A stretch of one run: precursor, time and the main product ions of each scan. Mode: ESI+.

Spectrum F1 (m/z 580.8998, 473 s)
**HIGH** 117.096 / 554.375
**MID** 117.060 / 389.219 / 447.292 / 505.295 / 554.880 / 579.332

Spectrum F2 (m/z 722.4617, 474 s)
**HIGH** 722.466
**LOW** 87.051 / 117.098 / 158.116 / 175.137 / 313.197 / 319.138 / 447.287 / 693.451

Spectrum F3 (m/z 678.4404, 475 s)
**HIGH** 678.436
**LOW** 117.096 / 131.076 / 175.136 / 642.423 / 649.430

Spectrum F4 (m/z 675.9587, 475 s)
**HIGH** 117.095 / 131.077 / 175.138 / 429.286 / 642.935 / 672.456
**MID** 642.418 / 649.434

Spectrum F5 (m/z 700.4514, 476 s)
**HIGH** 700.450
**LOW** 115.082 / 117.096 / 133.093 / 147.071 / 157.109 / 157.125 / 175.139 / 186.128 / 233.178 / 331.214 / 371.244 / 389.253 / 447.296 / 507.276 / 671.444 / 671.948 / 681.415

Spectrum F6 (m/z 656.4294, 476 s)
**HIGH** 656.424
**LOW** 117.097 / 131.077 / 175.138 / 361.186 / 593.339 / 620.424 / 627.408

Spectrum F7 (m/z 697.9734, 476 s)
**HIGH** 117.095 / 694.457
**MID** 87.050 / 157.129 / 175.139 / 233.178 / 313.197 / 333.154 / 391.193 / 507.287 / 565.333 / 566.331 / 671.956 / 695.471

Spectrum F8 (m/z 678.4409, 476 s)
**HIGH** 678.436
**LOW** 87.052 / 99.086 / 117.095 / 157.109 / 175.138 / 186.128 / 233.180 / 331.212 / 389.254 / 405.211 / 463.261 / 637.368 / 638.381 / 649.437 / 649.921

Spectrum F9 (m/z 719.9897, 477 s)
**HIGH** 716.478
**MID** 103.045 / 117.096 / 118.099 / 137.111 / 157.130 / 175.137 / 233.181 / 306.279 / 308.290 / 319.140 / 436.228 / 551.292 / 686.430 / 686.925 / 715.967 / 716.975 / 717.475

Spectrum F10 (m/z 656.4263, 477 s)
**HIGH** 656.425
**LOW** 103.042 / 115.080 / 117.096 / 157.112 / 175.139 / 233.177 / 313.199 / 361.186 / 419.229 / 447.291 / 477.263 / 535.316 / 593.348 / 596.399 / 621.418 / 627.415 / 627.920

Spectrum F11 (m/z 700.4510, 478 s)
**HIGH** 700.451
**LOW** 115.082 / 117.097 / 133.094 / 137.112 / 157.110 / 175.139 / 291.221 / 313.193 / 331.216 / 389.254 / 391.198 / 447.298 / 449.236 / 671.433 / 671.933 / 672.456 / 681.407

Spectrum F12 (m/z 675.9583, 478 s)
**HIGH** 117.095 / 175.140 / 672.445
**MID** 87.050 / 99.085 / 157.109 / 233.177 / 347.166 / 389.251 / 463.254 / 579.337 / 638.374 / 649.430 / 649.942

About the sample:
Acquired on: impact
Sample: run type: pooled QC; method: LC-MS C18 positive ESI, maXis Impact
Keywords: Chagas, fecal, Trypanosoma cruzi
Repository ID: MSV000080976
